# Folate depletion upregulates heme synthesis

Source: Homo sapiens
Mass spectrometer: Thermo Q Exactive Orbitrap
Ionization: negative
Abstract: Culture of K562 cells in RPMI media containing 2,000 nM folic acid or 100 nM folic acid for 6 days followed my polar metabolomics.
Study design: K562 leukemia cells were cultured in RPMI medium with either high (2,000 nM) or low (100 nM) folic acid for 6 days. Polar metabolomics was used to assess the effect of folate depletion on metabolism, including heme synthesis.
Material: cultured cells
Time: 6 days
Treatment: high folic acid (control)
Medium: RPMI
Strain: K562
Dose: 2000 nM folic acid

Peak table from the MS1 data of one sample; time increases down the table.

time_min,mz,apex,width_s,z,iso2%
9.94,478.090,1.1e5,9,1,-
9.94,392.083,1.1e5,22,-,-
9.94,184.025,1.1e5,51,-,-
9.94,326.026,1.1e5,7,-,-
9.94,334.125,1.0e5,12,-,-
9.94,232.046,1.0e5,14,-,-
9.94,303.015,9.3e4,9,-,-
9.94,257.030,8.8e4,16,-,-
9.96,309.046,1.8e5,15,-,-
9.97,322.078,6.3e5,11,1,-
9.97,361.041,6.3e5,13,1,-
9.97,306.047,5.1e5,13,1,-
9.97,217.035,4.0e5,15,-,-
9.97,261.025,3.6e5,14,1,-
9.97,206.067,3.1e5,17,-,-
9.97,290.051,2.9e5,54,-,-
9.97,229.035,2.9e5,25,-,-
9.97,229.012,2.7e5,12,-,-
9.97,462.082,2.5e5,12,1,-
9.97,283.020,1.9e5,12,-,-
9.97,362.073,1.6e5,24,-,-
9.97,358.018,1.5e5,9,-,-
9.97,267.025,1.5e5,6,-,-
9.97,204.051,1.4e5,15,-,-
9.97,96.977,1.2e5,272,-,-
9.97,343.020,1.1e5,6,-,-
9.97,240.015,8.8e4,16,-,-
9.99,308.062,3.4e5,13,1,11
10.01,274.056,6.4e5,20,1,-
10.01,116.035,4.2e5,11,-,-
10.01,243.014,4.2e5,19,1,-
10.01,346.056,3.8e5,14,1,-
10.01,187.025,3.1e5,13,-,-
10.01,336.109,2.5e5,6,-,-
10.01,319.076,2.0e5,9,1,-
10.01,286.057,1.7e5,19,1,-
10.01,269.030,1.3e5,25,-,-
10.01,282.083,1.2e5,7,-,-
10.01,328.031,1.2e5,25,-,-
10.01,248.077,1.2e5,10,-,-
10.01,271.057,1.1e5,18,-,-
10.01,336.070,1.0e5,9,-,-
10.01,460.072,1.0e5,17,-,-
10.01,168.030,9.9e4,13,-,-
10.01,176.056,8.9e4,17,-,-
10.01,400.052,8.8e4,17,-,-
10.03,447.991,1.3e5,14,1,-
10.05,234.025,4.1e5,17,-,-
10.05,166.998,2.5e5,15,-,-
10.05,487.100,1.5e5,11,-,-
10.05,220.013,1.3e5,17,-,-
10.05,164.049,9.7e4,15,-,-
10.05,347.122,9.7e4,14,-,-
10.05,268.030,9.3e4,30,-,-
10.05,448.004,8.5e4,10,-,-
10.05,429.058,8.4e4,10,1,-
10.07,351.102,9.1e4,10,-,-
10.08,364.069,3.9e5,11,1,-
10.08,259.022,2.3e5,11,-,-
10.08,335.042,2.0e5,12,1,-
10.08,789.144,1.5e5,15,-,-
10.08,294.993,1.4e5,24,-,-
10.08,363.073,9.9e4,11,-,-
10.08,125.047,9.5e4,9,-,-
10.08,243.098,8.5e4,11,-,-
10.10,323.028,3.6e5,12,1,-
10.12,313.044,6.6e5,12,1,-
10.12,210.028,2.3e5,11,-,-
10.12,72.993,2.2e5,15,-,-
10.12,755.079,2.0e5,15,1,-
10.12,310.020,1.5e5,19,-,-
10.12,494.046,1.3e5,13,1,-
10.12,274.104,8.6e4,22,-,-
10.14,415.052,1.1e5,13,1,-
10.14,425.003,1.1e5,10,-,-
10.15,628.058,5.9e5,14,1,6
10.15,73.029,1.4e5,50,-,-
10.15,228.015,1.4e5,19,-,-
10.15,563.069,1.4e5,11,1,-
10.15,111.020,1.2e5,13,-,-
10.15,147.036,8.5e4,13,-,-
10.17,377.034,1.2e5,16,-,-
10.17,644.023,1.2e5,14,1,-
10.19,273.038,7.8e5,14,1,-
10.19,186.038,2.3e5,26,-,-
10.19,404.024,2.3e5,9,1,-
10.19,91.022,2.2e5,367,-,-
10.19,136.040,1.7e5,15,-,-
10.19,322.044,1.4e5,11,-,-
10.19,709.177,1.1e5,11,-,-
10.19,161.009,1.1e5,32,-,-
10.19,448.050,9.2e4,9,-,-
10.19,287.052,8.1e4,20,-,-
10.21,374.036,4.3e5,28,1,-
10.21,331.007,1.1e5,8,-,-
10.23,72.009,6.1e5,11,-,-
10.23,214.036,2.8e5,28,-,-
10.23,258.038,1.8e5,10,-,-
10.23,219.051,1.8e5,13,-,-
10.23,288.036,1.7e5,15,1,-
10.23,239.020,1.4e5,18,-,-
10.23,195.030,1.3e5,52,-,-
10.23,389.013,1.2e5,10,-,-
10.23,398.955,1.2e5,9,-,-
10.23,233.030,9.6e4,18,-,-
10.23,390.068,9.2e4,14,-,-
10.23,185.045,8.3e4,13,-,-
10.23,227.020,8.2e4,24,-,-
10.25,346.018,8.3e5,8,1,4
10.25,246.968,1.5e5,11,-,-
10.25,329.015,1.2e5,8,-,-
10.26,202.036,8.0e5,13,1,-
10.26,359.026,4.8e5,8,1,-
10.26,176.020,4.7e5,13,-,-
10.26,183.030,4.5e5,19,1,-
10.26,158.046,3.9e5,13,-,-
10.26,143.022,3.6e5,13,-,-
10.26,356.002,3.2e5,8,-,-
10.26,285.025,2.2e5,9,-,-
10.26,315.036,2.1e5,9,-,-
10.26,476.075,1.0e5,10,-,-
10.26,154.999,9.3e4,33,-,-
10.26,418.099,9.1e4,11,-,-
10.26,111.009,8.5e4,43,-,-
10.26,87.045,8.4e4,379,-,-
10.30,219.014,4.8e5,20,-,-
10.30,153.030,4.3e5,15,-,-
10.30,432.078,3.1e5,22,1,-
10.30,142.999,2.7e5,17,-,-
10.30,248.041,2.6e5,14,1,-
10.30,141.019,1.5e5,15,-,-
10.30,363.098,1.3e5,14,-,-
10.30,185.009,1.3e5,17,-,-
10.30,372.057,1.3e5,15,-,-
10.30,866.129,1.3e5,13,-,-
10.30,296.041,1.0e5,12,-,-
10.30,126.020,8.6e4,26,-,-
10.32,349.089,3.3e5,11,1,-
10.32,382.550,2.5e5,14,2,-
10.32,350.073,2.1e5,15,1,-
10.32,335.062,1.4e5,12,-,-
10.32,342.047,1.1e5,17,-,-
10.33,409.052,1.9e5,13,1,-
10.33,170.009,1.0e5,30,-,-
10.33,220.179,1.0e5,7,-,-
10.35,489.993,1.8e5,16,1,-
10.37,157.014,5.5e5,22,-,-
10.37,229.083,1.1e5,13,-,-
10.39,233.078,1.0e5,18,-,-
10.41,124.988,6.0e5,35,-,-
10.41,145.014,6.0e5,13,-,-
10.41,245.030,5.5e5,13,1,-
10.41,347.040,5.1e5,11,1,-
10.41,177.040,4.7e5,11,-,-
10.41,260.041,4.1e5,15,-,-
10.41,101.024,3.1e5,13,-,-
10.41,258.025,2.9e5,16,-,-
10.41,330.047,2.2e5,30,-,-
10.41,299.052,1.6e5,13,1,-
10.41,159.030,1.2e5,13,-,-
10.41,149.028,1.2e5,11,-,-
10.41,256.046,1.2e5,20,-,-
10.41,230.030,1.2e5,17,-,-
10.41,263.041,1.1e5,22,-,-
10.41,269.041,9.7e4,12,-,-
10.41,416.084,9.7e4,10,-,-
10.41,332.062,8.9e4,21,-,-
10.41,171.041,8.4e4,17,-,-
10.44,184.007,2.5e5,15,-,-
10.44,120.012,1.7e5,13,-,-
10.44,231.027,1.6e5,11,-,-
10.44,260.998,1.1e5,10,-,-
10.44,260.089,1.0e5,20,-,-
10.44,155.994,9.4e4,22,-,-
10.44,154.947,8.9e4,22,-,-
10.46,223.025,3.9e5,17,1,-
10.48,144.030,5.2e5,11,-,-
10.48,228.051,5.0e5,12,1,-
10.48,241.035,3.6e5,21,1,-
10.48,172.958,2.9e5,15,-,-
10.48,123.009,2.1e5,15,-,-
10.48,124.004,1.2e5,20,-,-
10.48,118.051,8.2e4,15,-,-
10.52,140.012,4.6e5,15,-,-
10.52,308.062,2.4e5,15,1,-
10.52,239.004,1.7e5,14,-,-
10.52,232.046,1.7e5,10,-,-
10.52,172.025,1.2e5,28,-,-
10.52,283.057,1.1e5,12,1,-
10.52,156.943,1.1e5,22,-,-
10.52,312.036,1.1e5,14,-,-
10.52,329.063,9.6e4,13,-,-
10.52,316.981,9.3e4,13,-,-
10.52,190.036,8.8e4,15,-,-
10.52,313.031,8.1e4,10,-,-
10.52,334.991,8.1e4,14,-,-
10.54,259.045,9.6e4,11,-,-
10.55,185.020,8.3e5,15,1,-
10.55,141.031,2.9e5,15,-,-
10.55,386.073,2.4e5,12,1,-
